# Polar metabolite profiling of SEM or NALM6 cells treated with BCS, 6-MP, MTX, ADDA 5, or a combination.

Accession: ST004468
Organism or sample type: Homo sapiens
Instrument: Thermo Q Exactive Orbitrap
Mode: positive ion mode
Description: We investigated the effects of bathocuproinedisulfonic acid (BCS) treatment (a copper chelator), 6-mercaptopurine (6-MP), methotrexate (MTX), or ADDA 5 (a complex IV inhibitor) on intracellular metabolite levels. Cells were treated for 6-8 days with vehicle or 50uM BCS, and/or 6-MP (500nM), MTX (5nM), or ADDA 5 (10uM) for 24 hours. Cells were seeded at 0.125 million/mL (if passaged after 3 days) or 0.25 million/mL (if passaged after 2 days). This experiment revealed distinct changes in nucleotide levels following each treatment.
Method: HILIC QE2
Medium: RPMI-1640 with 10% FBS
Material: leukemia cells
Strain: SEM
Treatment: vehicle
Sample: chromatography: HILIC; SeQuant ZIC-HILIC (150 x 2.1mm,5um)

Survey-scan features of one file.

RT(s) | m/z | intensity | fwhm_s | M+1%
510 | 513.146 | 3.1e5 | 25 | -
510 | 147.040 | 2.9e5 | 9 | -
510 | 138.019 | 2.9e5 | 22 | -
510 | 488.151 | 2.9e5 | 34 | -
510 | 418.145 | 2.7e5 | 32 | -
510 | 407.081 | 2.4e5 | 19 | -
510 | 234.077 | 2.4e5 | 66 | -
510 | 246.108 | 2.2e5 | 10 | -
510 | 232.093 | 2.1e5 | 60 | -
510 | 232.101 | 1.9e5 | 18 | -
510 | 388.087 | 1.7e5 | 9 | -
510 | 236.014 | 1.7e5 | 10 | -
510 | 284.097 | 1.6e5 | 7 | -
511 | 288.071 | 7.6e5 | 20 | -
511 | 147.076 | 6.3e5 | 23 | -
511 | 285.071 | 5.2e5 | 29 | -
511 | 243.061 | 5.0e5 | 16 | -
511 | 407.021 | 3.4e5 | 20 | -
511 | 270.061 | 3.2e5 | 15 | -
511 | 196.073 | 2.3e5 | 18 | -
511 | 445.108 | 2.2e5 | 16 | -
511 | 135.055 | 2.2e5 | 38 | -
511 | 110.024 | 2.1e5 | 22 | -
511 | 371.058 | 1.8e5 | 7 | -
511 | 194.118 | 1.6e5 | 16 | -
513 | 164.055 | 1.0e6 | 28 | -
513 | 333.093 | 8.9e5 | 23 | -
513 | 316.064 | 8.2e5 | 15 | -
513 | 228.062 | 7.9e5 | 10 | -
513 | 286.055 | 4.5e5 | 20 | -
513 | 291.068 | 4.5e5 | 13 | -
513 | 334.076 | 3.2e5 | 16 | -
513 | 346.057 | 3.2e5 | 10 | -
513 | 272.040 | 2.9e5 | 9 | -
513 | 362.108 | 2.7e5 | 72 | -
513 | 213.160 | 2.4e5 | 174 | -
513 | 361.076 | 2.1e5 | 15 | -
513 | 316.102 | 1.8e5 | 12 | -
513 | 388.135 | 1.7e5 | 76 | -
513 | 246.001 | 1.5e5 | 6 | -
514 | 171.113 | 1.1e6 | 86 | -
514 | 142.050 | 1.1e6 | 19 | -
514 | 150.076 | 1.0e6 | 20 | -
514 | 318.081 | 9.1e5 | 13 | -
514 | 433.091 | 7.9e5 | 59 | 27
514 | 183.076 | 7.1e5 | 20 | -
514 | 265.103 | 7.0e5 | 22 | -
514 | 302.098 | 6.8e5 | 20 | -
514 | 143.056 | 6.1e5 | 9 | -
514 | 337.031 | 5.8e5 | 12 | -
514 | 292.113 | 5.6e5 | 25 | -
514 | 176.055 | 4.4e5 | 29 | -
514 | 404.129 | 3.9e5 | 32 | -
514 | 118.050 | 3.5e5 | 18 | -
514 | 464.084 | 3.2e5 | 7 | -
514 | 319.020 | 3.1e5 | 10 | -
514 | 314.084 | 3.0e5 | 12 | -
514 | 314.098 | 2.8e5 | 23 | -
514 | 106.086 | 2.7e5 | 37 | -
514 | 136.112 | 2.6e5 | 136 | -
514 | 469.039 | 2.6e5 | 6 | -
514 | 337.096 | 2.4e5 | 7 | -
514 | 100.039 | 2.4e5 | 12 | -
514 | 345.061 | 2.3e5 | 7 | -
514 | 366.102 | 2.2e5 | 19 | -
514 | 372.139 | 2.2e5 | 26 | -
514 | 336.139 | 2.0e5 | 16 | -
514 | 257.065 | 1.9e5 | 9 | -
514 | 249.080 | 1.8e5 | 15 | -
514 | 379.134 | 1.7e5 | 53 | -
515 | 206.102 | 1.2e6 | 22 | -
515 | 175.071 | 7.7e5 | 13 | -
515 | 297.069 | 5.9e5 | 10 | -
515 | 344.058 | 5.7e5 | 25 | -
515 | 405.113 | 5.2e5 | 63 | -
515 | 338.341 | 3.7e5 | 12 | -
515 | 401.069 | 3.5e5 | 15 | -
515 | 205.082 | 3.3e5 | 28 | -
515 | 317.048 | 2.4e5 | 9 | -
515 | 424.108 | 2.4e5 | 19 | -
515 | 330.081 | 2.3e5 | 13 | -
515 | 345.043 | 2.1e5 | 6 | -
515 | 423.124 | 2.0e5 | 40 | -
515 | 451.119 | 2.0e5 | 45 | -
515 | 183.040 | 1.8e5 | 10 | -
515 | 344.097 | 1.7e5 | 18 | -
517 | 206.066 | 1.1e6 | 10 | -
517 | 340.077 | 7.4e5 | 10 | -
517 | 456.070 | 6.5e5 | 16 | -
517 | 129.018 | 6.0e5 | 13 | -
517 | 347.058 | 5.6e5 | 13 | -
517 | 184.024 | 5.5e5 | 9 | -
517 | 218.066 | 5.3e5 | 31 | -
517 | 392.118 | 5.0e5 | 28 | -
517 | 186.040 | 4.0e5 | 19 | -
517 | 315.069 | 3.3e5 | 32 | -
517 | 144.029 | 3.3e5 | 22 | -
517 | 260.087 | 3.0e5 | 13 | -
517 | 143.034 | 2.9e5 | 12 | -
517 | 172.024 | 2.8e5 | 19 | -
517 | 354.103 | 2.7e5 | 20 | -
517 | 389.118 | 2.6e5 | 38 | -
517 | 385.135 | 2.5e5 | 15 | -
517 | 352.123 | 2.3e5 | 51 | -
517 | 301.053 | 2.3e5 | 19 | -
517 | 357.140 | 2.0e5 | 35 | -
517 | 190.050 | 2.0e5 | 78 | -
517 | 139.039 | 2.0e5 | 10 | -
517 | 271.043 | 1.8e5 | 16 | -
518 | 336.053 | 1.2e6 | 10 | -
518 | 209.077 | 1.2e6 | 20 | -
518 | 122.096 | 1.2e6 | 270 | -
518 | 146.045 | 1.1e6 | 18 | -
518 | 349.123 | 1.1e6 | 13 | -
518 | 210.061 | 1.1e6 | 16 | -
518 | 342.044 | 9.6e5 | 9 | -
518 | 719.057 | 8.8e5 | 9 | -
518 | 338.098 | 8.7e5 | 16 | -
518 | 179.040 | 8.5e5 | 9 | -
518 | 274.092 | 8.5e5 | 16 | -
518 | 332.095 | 7.0e5 | 12 | -
518 | 292.066 | 5.9e5 | 26 | -
518 | 285.046 | 5.6e5 | 12 | -
518 | 366.132 | 5.3e5 | 10 | -
518 | 442.059 | 5.0e5 | 9 | -
518 | 283.049 | 4.9e5 | 7 | -
518 | 503.051 | 4.6e5 | 7 | -
518 | 111.008 | 4.3e5 | 10 | -
518 | 228.050 | 3.9e5 | 18 | -
518 | 157.013 | 3.8e5 | 10 | -
518 | 332.146 | 3.8e5 | 10 | -
518 | 384.103 | 3.7e5 | 12 | -
518 | 395.046 | 3.7e5 | 6 | -
518 | 721.053 | 3.4e5 | 6 | -
518 | 189.051 | 3.2e5 | 22 | -
518 | 389.056 | 3.1e5 | 7 | -
518 | 182.045 | 2.9e5 | 39 | -
518 | 495.063 | 2.4e5 | 6 | -
518 | 344.041 | 2.3e5 | 6 | -
518 | 127.039 | 2.2e5 | 13 | -
518 | 350.108 | 2.2e5 | 28 | -
518 | 233.065 | 1.7e5 | 16 | -
520 | 448.050 | 1.1e6 | 9 | -
520 | 499.056 | 1.1e6 | 9 | -
520 | 501.054 | 9.1e5 | 7 | -
520 | 497.059 | 8.7e5 | 9 | -
520 | 177.043 | 8.3e5 | 10 | -
520 | 111.019 | 8.2e5 | 10 | -
520 | 393.050 | 7.9e5 | 9 | -
520 | 128.034 | 7.7e5 | 34 | -
520 | 391.053 | 7.4e5 | 9 | -
520 | 204.050 | 7.4e5 | 23 | -
520 | 204.064 | 7.1e5 | 12 | -
520 | 132.070 | 7.1e5 | 13 | -
520 | 137.071 | 7.0e5 | 37 | -
520 | 310.113 | 6.0e5 | 13 | -
520 | 287.043 | 5.7e5 | 7 | -
520 | 239.139 | 5.5e5 | 34 | -
520 | 396.113 | 5.0e5 | 16 | -
520 | 307.065 | 4.8e5 | 16 | -
520 | 450.047 | 4.8e5 | 7 | -
520 | 707.074 | 4.1e5 | 9 | -
520 | 124.073 | 3.7e5 | 12 | -
520 | 375.091 | 3.6e5 | 19 | -
520 | 181.037 | 3.3e5 | 6 | -
520 | 277.199 | 2.6e5 | 89 | -
520 | 363.103 | 2.3e5 | 23 | -
520 | 256.263 | 2.2e5 | 15 | -
520 | 207.061 | 2.1e5 | 16 | -
520 | 303.118 | 2.0e5 | 41 | -
520 | 173.044 | 1.5e5 | 13 | -
520 | 364.098 | 1.5e5 | 9 | -
521 | 275.076 | 1.3e6 | 32 | -
521 | 319.063 | 8.8e5 | 32 | -
521 | 149.035 | 8.4e5 | 13 | -
521 | 170.045 | 8.2e5 | 10 | -
521 | 113.035 | 7.7e5 | 21 | -
521 | 412.117 | 7.4e5 | 7 | -
521 | 158.045 | 4.8e5 | 72 | -
521 | 261.060 | 4.2e5 | 19 | -
521 | 186.053 | 3.9e5 | 7 | -
521 | 85.040 | 3.8e5 | 9 | -
521 | 141.029 | 3.4e5 | 10 | -
521 | 274.055 | 3.3e5 | 26 | -
521 | 406.097 | 2.5e5 | 16 | -
521 | 342.102 | 2.3e5 | 16 | -
521 | 151.050 | 2.2e5 | 15 | -
521 | 241.022 | 2.2e5 | 7 | -
521 | 145.050 | 2.0e5 | 23 | -
521 | 119.090 | 2.0e5 | 32 | -
521 | 240.108 | 1.9e5 | 19 | -
521 | 311.108 | 1.8e5 | 13 | -
523 | 300.070 | 3.3e5 | 48 | -
523 | 364.135 | 2.9e5 | 13 | -
523 | 180.113 | 2.8e5 | 54 | -
523 | 276.119 | 2.1e5 | 16 | -
523 | 227.183 | 1.9e5 | 35 | -
523 | 306.100 | 1.9e5 | 13 | -
524 | 255.060 | 7.7e5 | 22 | -
524 | 176.092 | 2.5e5 | 12 | -
